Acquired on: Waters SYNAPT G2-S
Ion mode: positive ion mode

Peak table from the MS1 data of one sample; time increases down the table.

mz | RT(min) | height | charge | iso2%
196.072 | 0.76 | 3.1e3 | - | -
303.155 | 0.76 | 3.1e3 | - | -
162.058 | 0.76 | 3.0e3 | - | -
241.129 | 0.76 | 2.6e3 | - | -
218.048 | 0.76 | 2.5e3 | - | -
110.060 | 0.76 | 2.3e3 | - | -
246.108 | 0.76 | 2.0e3 | - | -
102.055 | 0.76 | 1.6e3 | - | -
330.059 | 0.76 | 1.5e3 | - | -
146.081 | 0.76 | 1.4e3 | - | -
152.034 | 0.76 | 1.3e3 | - | -
188.092 | 0.76 | 1.3e3 | - | -
226.071 | 0.76 | 1.2e3 | - | -
432.187 | 0.76 | 6.6e2 | - | -
153.066 | 0.76 | 6.3e2 | - | -
187.072 | 0.76 | 5.9e2 | - | -
404.997 | 0.76 | 5.5e2 | - | -
245.059 | 0.76 | 4.5e2 | - | -
327.011 | 0.78 | 8.3e3 | - | -
113.024 | 0.78 | 7.2e3 | - | -
290.124 | 0.78 | 4.9e3 | - | -
127.061 | 0.78 | 2.7e3 | - | -
124.076 | 0.78 | 2.2e3 | - | -
242.102 | 0.78 | 2.1e3 | - | -
135.005 | 0.78 | 1.9e3 | - | -
231.146 | 0.78 | 1.6e3 | - | -
172.060 | 0.78 | 1.5e3 | - | -
244.129 | 0.78 | 1.4e3 | - | -
148.061 | 0.78 | 1.3e3 | - | -
162.077 | 0.78 | 1.2e3 | - | -
246.042 | 0.78 | 7.2e2 | - | -
244.082 | 0.78 | 6.8e2 | - | -
230.139 | 0.78 | 6.4e2 | - | -
281.149 | 0.78 | 5.9e2 | - | -
311.037 | 0.80 | 8.9e3 | 1 | -
240.095 | 0.80 | 7.7e3 | - | -
210.113 | 0.80 | 7.6e3 | - | -
294.101 | 0.80 | 7.1e3 | - | -
274.103 | 0.80 | 6.9e3 | - | -
224.092 | 0.80 | 5.7e3 | - | -
114.055 | 0.80 | 5.7e3 | - | -
517.094 | 0.80 | 5.5e3 | - | -
256.069 | 0.80 | 5.4e3 | - | -
276.090 | 0.80 | 4.8e3 | - | -
201.087 | 0.80 | 4.5e3 | - | -
114.067 | 0.80 | 3.5e3 | - | -
115.087 | 0.80 | 3.0e3 | - | -
180.102 | 0.80 | 3.0e3 | - | -
501.120 | 0.80 | 2.9e3 | - | -
218.114 | 0.80 | 2.6e3 | - | -
192.102 | 0.80 | 2.5e3 | - | -
220.129 | 0.80 | 2.3e3 | - | -
316.103 | 0.80 | 2.1e3 | - | -
334.113 | 0.80 | 1.8e3 | - | -
246.097 | 0.80 | 1.3e3 | - | -
279.095 | 0.80 | 1.1e3 | - | -
326.091 | 0.80 | 9.4e2 | - | -
174.124 | 0.80 | 8.9e2 | - | -
296.098 | 0.80 | 6.9e2 | - | -
164.071 | 0.80 | 6.9e2 | - | -
228.069 | 0.80 | 5.2e2 | - | -
158.129 | 0.81 | 5.9e3 | - | -
430.197 | 0.81 | 4.8e3 | - | -
459.089 | 0.81 | 4.7e3 | - | -
227.103 | 0.81 | 4.1e3 | - | -
233.113 | 0.81 | 3.8e3 | - | -
443.115 | 0.81 | 3.5e3 | - | -
370.074 | 0.81 | 3.4e3 | - | -
231.134 | 0.81 | 3.1e3 | - | -
240.134 | 0.81 | 3.0e3 | - | -
199.108 | 0.81 | 2.9e3 | - | -
203.139 | 0.81 | 2.8e3 | - | -
171.113 | 0.81 | 2.8e3 | - | -
227.090 | 0.81 | 2.3e3 | - | -
242.114 | 0.81 | 1.8e3 | - | -
203.049 | 0.81 | 1.6e3 | - | -
152.071 | 0.81 | 1.6e3 | - | -
273.181 | 0.81 | 1.3e3 | - | -
199.021 | 0.81 | 1.2e3 | - | -
181.098 | 0.81 | 1.1e3 | - | -
327.079 | 0.81 | 9.5e2 | - | -
263.131 | 0.81 | 9.2e2 | - | -
373.009 | 0.81 | 8.7e2 | - | -
184.097 | 0.81 | 8.1e2 | - | -
167.118 | 0.81 | 7.8e2 | - | -
177.055 | 0.81 | 7.4e2 | - | -
391.018 | 0.81 | 7.1e2 | - | -
305.122 | 0.81 | 6.0e2 | - | -
230.113 | 0.84 | 8.4e3 | 1 | 11
261.094 | 0.84 | 6.9e3 | - | -
304.150 | 0.84 | 5.4e3 | - | -
217.118 | 0.84 | 5.0e3 | - | -
456.153 | 0.84 | 4.2e3 | - | -
184.060 | 0.84 | 4.2e3 | - | -
168.114 | 0.84 | 4.1e3 | - | -
166.050 | 0.84 | 3.9e3 | - | -
273.144 | 0.84 | 3.6e3 | - | -
472.108 | 0.84 | 3.5e3 | - | -
208.061 | 0.84 | 3.2e3 | - | -
162.056 | 0.84 | 3.2e3 | - | -
474.162 | 0.84 | 2.9e3 | - | -
243.098 | 0.84 | 2.4e3 | - | -
253.081 | 0.84 | 2.3e3 | - | -
295.128 | 0.84 | 2.2e3 | - | -
275.160 | 0.84 | 2.1e3 | - | -
189.123 | 0.84 | 1.9e3 | - | -
204.086 | 0.84 | 1.7e3 | - | -
415.182 | 0.84 | 1.4e3 | - | -
238.072 | 0.84 | 1.4e3 | - | -
210.077 | 0.84 | 1.3e3 | - | -
212.091 | 0.84 | 1.1e3 | - | -
206.048 | 0.84 | 5.0e2 | - | -
213.123 | 0.86 | 7.1e3 | - | -
399.068 | 0.86 | 6.4e3 | 1 | -
200.037 | 0.86 | 6.3e3 | 1 | -
256.082 | 0.86 | 5.7e3 | - | -
218.048 | 0.86 | 5.5e3 | - | -
180.051 | 0.86 | 5.0e3 | - | -
167.071 | 0.86 | 5.0e3 | - | -
383.094 | 0.86 | 4.8e3 | - | -
245.149 | 0.86 | 4.3e3 | - | -
138.092 | 0.86 | 3.5e3 | - | -
170.045 | 0.86 | 3.3e3 | - | -
124.040 | 0.86 | 3.0e3 | - | -
315.127 | 0.86 | 2.7e3 | - | -
617.240 | 0.86 | 2.5e3 | - | -
210.037 | 0.86 | 2.1e3 | - | -
253.118 | 0.86 | 2.0e3 | - | -
378.138 | 0.86 | 1.7e3 | - | -
198.087 | 0.86 | 1.4e3 | - | -
257.113 | 0.86 | 1.2e3 | - | -
243.145 | 0.86 | 1.2e3 | - | -
267.145 | 0.86 | 9.5e2 | - | -
149.060 | 0.86 | 9.1e2 | - | -
135.044 | 0.86 | 7.8e2 | - | -
172.043 | 0.86 | 7.3e2 | - | -
204.032 | 0.86 | 7.2e2 | - | -
198.113 | 0.86 | 6.5e2 | - | -
147.044 | 0.88 | 8.5e3 | - | -
164.057 | 0.88 | 8.4e3 | - | -
384.151 | 0.88 | 7.1e3 | 1 | -
156.066 | 0.88 | 5.1e3 | - | -
326.123 | 0.88 | 3.4e3 | - | -
223.108 | 0.88 | 3.3e3 | - | -
220.083 | 0.88 | 2.6e3 | - | -
306.154 | 0.88 | 2.0e3 | - | -
227.139 | 0.88 | 1.8e3 | - | -
472.144 | 0.88 | 1.6e3 | - | -
152.080 | 0.88 | 1.5e3 | - | -
332.096 | 0.88 | 1.2e3 | - | -
382.075 | 0.88 | 1.2e3 | - | -
194.067 | 0.88 | 9.2e2 | - | -
300.118 | 0.88 | 8.7e2 | - | -
246.081 | 0.88 | 7.3e2 | - | -
408.052 | 0.88 | 6.2e2 | - | -
374.146 | 0.88 | 5.7e2 | - | -
228.032 | 0.88 | 5.3e2 | - | -
148.076 | 0.88 | 4.5e2 | - | -
216.033 | 0.89 | 8.3e3 | - | -
215.103 | 0.89 | 7.9e3 | - | -
289.139 | 0.89 | 5.9e3 | - | -
284.024 | 0.89 | 3.3e3 | - | -
347.155 | 0.89 | 1.9e3 | - | -
354.079 | 0.89 | 1.9e3 | - | -
100.076 | 0.89 | 1.7e3 | - | -
370.053 | 0.89 | 1.7e3 | 1 | -
212.103 | 0.89 | 1.7e3 | - | -
197.092 | 0.89 | 1.7e3 | - | -
250.038 | 0.89 | 1.6e3 | - | -
220.062 | 0.89 | 1.4e3 | - | -
162.022 | 0.89 | 1.3e3 | - | -
178.050 | 0.89 | 8.8e2 | - | -
201.123 | 0.89 | 7.1e2 | - | -
161.071 | 0.89 | 5.9e2 | - | -
308.114 | 0.89 | 5.5e2 | - | -
160.076 | 0.91 | 8.2e3 | - | -
261.144 | 0.91 | 6.3e3 | 1 | -
315.166 | 0.91 | 4.8e3 | - | -
122.027 | 0.91 | 3.7e3 | - | -
119.016 | 0.91 | 3.7e3 | - | -
398.068 | 0.91 | 3.3e3 | - | -
343.161 | 0.91 | 2.7e3 | - | -
180.102 | 0.91 | 2.5e3 | - | -
223.021 | 0.91 | 2.5e3 | - | -
134.081 | 0.91 | 2.4e3 | - | -
158.129 | 0.91 | 2.3e3 | - | -
260.058 | 0.91 | 2.1e3 | - | -
329.146 | 0.91 | 1.9e3 | - | -
143.034 | 0.91 | 1.8e3 | - | -
195.026 | 0.91 | 1.7e3 | - | -
177.999 | 0.91 | 9.7e2 | - | -
375.117 | 0.91 | 7.7e2 | - | -
224.104 | 0.91 | 5.4e2 | - | -
237.124 | 0.91 | 5.2e2 | - | -
358.112 | 0.91 | 4.7e2 | - | -
269.111 | 0.93 | 4.5e3 | - | -
187.108 | 0.93 | 4.2e3 | - | -
191.037 | 0.93 | 3.9e3 | - | -
256.092 | 0.93 | 3.6e3 | - | -
183.113 | 0.93 | 2.8e3 | - | -
169.098 | 0.93 | 2.5e3 | - | -
242.065 | 0.93 | 2.0e3 | - | -
198.075 | 0.93 | 1.9e3 | - | -
285.085 | 0.93 | 1.8e3 | - | -
176.092 | 0.93 | 1.4e3 | - | -
141.103 | 0.93 | 1.3e3 | - | -
288.118 | 0.93 | 1.3e3 | - | -
370.149 | 0.93 | 1.3e3 | - | -
310.099 | 0.93 | 1.1e3 | - | -
430.170 | 0.93 | 1.0e3 | - | -
230.122 | 0.93 | 7.7e2 | - | -
277.084 | 0.93 | 7.3e2 | - | -
247.128 | 0.93 | 4.9e2 | - | -
177.102 | 0.95 | 8.0e3 | 1 | -
339.112 | 0.95 | 4.0e3 | - | -
221.092 | 0.95 | 3.3e3 | - | -
286.140 | 0.95 | 3.1e3 | - | -
259.075 | 0.95 | 3.1e3 | - | -
175.087 | 0.95 | 2.7e3 | - | -
158.082 | 0.95 | 2.1e3 | - | -
242.157 | 0.95 | 1.9e3 | - | -
228.084 | 0.95 | 1.6e3 | - | -
225.088 | 0.95 | 1.5e3 | - | -
355.064 | 0.95 | 1.5e3 | - | -
327.068 | 0.95 | 1.2e3 | - | -
256.118 | 0.95 | 9.6e2 | - | -
280.165 | 0.95 | 9.0e2 | - | -
127.039 | 0.95 | 7.3e2 | - | -
605.167 | 0.95 | 7.1e2 | - | -
296.078 | 0.95 | 5.1e2 | - | -
126.022 | 0.95 | 4.9e2 | - | -
214.125 | 0.95 | 4.8e2 | - | -
421.084 | 0.96 | 3.1e3 | - | -
226.119 | 0.96 | 2.6e3 | - | -
370.172 | 0.96 | 2.6e3 | - | -
208.062 | 0.96 | 2.3e3 | - | -
289.088 | 0.96 | 1.6e3 | - | -
139.051 | 0.96 | 1.5e3 | - | -
317.171 | 0.96 | 1.1e3 | - | -
284.099 | 0.96 | 1.1e3 | - | -
196.097 | 0.96 | 9.6e2 | - | -
271.091 | 0.96 | 9.4e2 | - | -
343.060 | 0.96 | 7.1e2 | - | -
381.082 | 0.96 | 6.7e2 | - | -
224.055 | 0.96 | 6.6e2 | - | -
283.140 | 0.98 | 6.1e3 | - | -
526.126 | 0.98 | 5.5e3 | - | -
258.109 | 0.98 | 3.2e3 | - | -
515.208 | 0.98 | 2.3e3 | - | -
261.054 | 0.98 | 1.8e3 | - | -
199.058 | 0.98 | 1.5e3 | - | -
604.257 | 0.98 | 1.5e3 | - | -
610.198 | 0.98 | 1.5e3 | - | -
266.069 | 0.98 | 6.8e2 | - | -
369.042 | 0.98 | 5.4e2 | - | -
251.085 | 0.98 | 5.4e2 | - | -
183.076 | 0.98 | 5.2e2 | - | -
394.171 | 0.98 | 4.4e2 | - | -
229.118 | 1.00 | 5.4e3 | - | -
185.092 | 1.00 | 3.9e3 | - | -
303.992 | 1.00 | 3.6e3 | - | -
215.139 | 1.00 | 2.9e3 | - | -
357.921 | 1.00 | 2.8e3 | - | -
167.081 | 1.00 | 1.8e3 | - | -
211.108 | 1.00 | 1.7e3 | - | -
149.071 | 1.00 | 1.7e3 | - | -
282.009 | 1.00 | 1.7e3 | - | -
172.108 | 1.00 | 1.5e3 | - | -
163.123 | 1.00 | 1.3e3 | - | -
311.123 | 1.00 | 1.2e3 | - | -
252.090 | 1.00 | 8.5e2 | - | -
178.950 | 1.00 | 7.3e2 | - | -
288.106 | 1.00 | 5.5e2 | - | -
259.165 | 1.01 | 3.1e3 | - | -
244.155 | 1.01 | 2.9e3 | - | -
104.071 | 1.01 | 2.2e3 | - | -
359.037 | 1.01 | 2.1e3 | - | -
145.050 | 1.01 | 1.7e3 | - | -
210.076 | 1.01 | 1.6e3 | - | -
616.261 | 1.01 | 1.2e3 | - | -
196.059 | 1.01 | 1.1e3 | - | -
156.113 | 1.01 | 1.0e3 | - | -
282.133 | 1.01 | 9.6e2 | - | -
270.096 | 1.01 | 9.2e2 | - | -
206.102 | 1.01 | 8.9e2 | - | -
300.144 | 1.01 | 7.4e2 | - | -
142.097 | 1.01 | 7.3e2 | - | -
314.067 | 1.01 | 4.6e2 | - | -
130.087 | 1.03 | 6.8e3 | - | -
172.097 | 1.03 | 6.7e3 | 1 | -
126.092 | 1.03 | 4.0e3 | - | -
225.123 | 1.03 | 3.5e3 | - | -
305.090 | 1.03 | 3.1e3 | - | -
361.208 | 1.03 | 3.1e3 | - | -
298.093 | 1.03 | 2.5e3 | - | -
249.124 | 1.03 | 2.4e3 | - | -
270.108 | 1.03 | 1.6e3 | - | -
402.143 | 1.03 | 1.6e3 | - | -
185.042 | 1.03 | 1.4e3 | - | -
178.098 | 1.03 | 1.3e3 | - | -
179.118 | 1.03 | 1.2e3 | - | -
180.087 | 1.03 | 7.3e2 | - | -
128.107 | 1.03 | 6.9e2 | - | -
488.198 | 1.03 | 5.4e2 | - | -
146.060 | 1.05 | 4.1e3 | - | -
154.087 | 1.05 | 3.0e3 | - | -
237.087 | 1.05 | 2.5e3 | - | -
317.161 | 1.05 | 1.8e3 | - | -
294.101 | 1.05 | 1.5e3 | - | -
107.050 | 1.05 | 1.5e3 | - | -
348.051 | 1.05 | 1.0e3 | - | -
140.034 | 1.05 | 9.5e2 | - | -
328.132 | 1.05 | 8.9e2 | - | -
297.107 | 1.05 | 8.5e2 | - | -
332.077 | 1.05 | 7.3e2 | - | -
150.055 | 1.07 | 6.5e3 | - | -
170.093 | 1.07 | 3.3e3 | - | -
134.027 | 1.07 | 1.8e3 | - | -
348.069 | 1.07 | 1.8e3 | - | -
176.038 | 1.07 | 1.4e3 | - | -
215.103 | 1.07 | 1.2e3 | - | -
287.073 | 1.07 | 1.2e3 | - | -
283.069 | 1.07 | 1.1e3 | - | -
267.093 | 1.07 | 8.2e2 | - | -
472.203 | 1.07 | 7.6e2 | - | -
249.872 | 1.07 | 5.0e2 | - | -
160.097 | 1.07 | 4.7e2 | - | -
199.021 | 1.07 | 4.1e2 | - | -
297.144 | 1.08 | 7.7e3 | - | -
108.045 | 1.08 | 7.6e3 | - | -
190.017 | 1.08 | 3.2e3 | - | -
616.256 | 1.08 | 3.0e3 | - | -
186.076 | 1.08 | 2.4e3 | - | -
416.176 | 1.08 | 2.2e3 | - | -
144.066 | 1.08 | 1.7e3 | - | -
150.103 | 1.08 | 1.2e3 | - | -
209.095 | 1.08 | 8.9e2 | - | -
492.254 | 1.08 | 8.2e2 | - | -
202.108 | 1.08 | 7.4e2 | - | -
127.039 | 1.11 | 8.4e3 | - | -
158.081 | 1.11 | 5.6e3 | - | -
168.066 | 1.11 | 3.4e3 | - | -
422.195 | 1.11 | 2.8e3 | - | -
132.102 | 1.11 | 2.6e3 | - | -
302.182 | 1.11 | 2.5e3 | - | -
152.070 | 1.11 | 2.1e3 | - | -
229.065 | 1.11 | 1.1e3 | - | -
135.056 | 1.11 | 9.1e2 | - | -
423.089 | 1.11 | 7.9e2 | - | -
259.128 | 1.11 | 7.1e2 | - | -
253.120 | 1.11 | 5.4e2 | - | -
508.735 | 1.11 | 4.9e2 | - | -
110.060 | 1.13 | 5.0e3 | - | -
195.077 | 1.13 | 3.8e3 | - | -
230.114 | 1.13 | 3.2e3 | - | -
122.024 | 1.13 | 2.2e3 | - | -
343.161 | 1.13 | 2.0e3 | - | -
514.082 | 1.13 | 1.1e3 | - | -
250.074 | 1.13 | 9.9e2 | - | -
143.034 | 1.13 | 9.3e2 | - | -
221.129 | 1.13 | 8.6e2 | - | -
249.135 | 1.13 | 7.9e2 | - | -
296.114 | 1.13 | 7.3e2 | - | -
114.066 | 1.15 | 5.0e3 | - | -
187.108 | 1.15 | 3.0e3 | - | -
261.098 | 1.15 | 2.4e3 | - | -
127.123 | 1.15 | 1.3e3 | - | -
244.129 | 1.15 | 1.2e3 | - | -
125.072 | 1.15 | 1.2e3 | - | -
143.082 | 1.15 | 1.1e3 | - | -
251.102 | 1.15 | 1.0e3 | - | -
282.099 | 1.15 | 8.6e2 | - | -
193.097 | 1.15 | 6.2e2 | - | -
164.038 | 1.15 | 5.6e2 | - | -
449.716 | 1.15 | 5.2e2 | - | -
255.094 | 1.15 | 4.3e2 | - | -
359.037 | 1.16 | 8.1e3 | - | -
145.050 | 1.16 | 7.4e3 | - | -
233.113 | 1.16 | 3.7e3 | - | -
136.076 | 1.16 | 3.1e3 | - | -
126.055 | 1.16 | 2.9e3 | - | -
100.076 | 1.16 | 2.4e3 | - | -
134.060 | 1.16 | 1.8e3 | - | -
243.074 | 1.16 | 1.7e3 | - | -
167.032 | 1.16 | 1.5e3 | - | -
180.065 | 1.16 | 1.4e3 | - | -
382.074 | 1.16 | 1.3e3 | - | -
210.076 | 1.16 | 1.3e3 | - | -
119.049 | 1.16 | 1.2e3 | - | -
321.082 | 1.16 | 8.8e2 | - | -
146.081 | 1.16 | 7.4e2 | - | -
244.084 | 1.16 | 5.8e2 | - | -
138.019 | 1.16 | 5.2e2 | - | -
301.085 | 1.18 | 9.2e3 | - | -
239.101 | 1.18 | 8.3e3 | - | -
157.097 | 1.18 | 7.5e3 | - | -
199.107 | 1.18 | 6.7e3 | - | -
175.108 | 1.18 | 6.3e3 | - | -
148.040 | 1.18 | 6.1e3 | - | -
215.139 | 1.18 | 5.6e3 | 1 | -
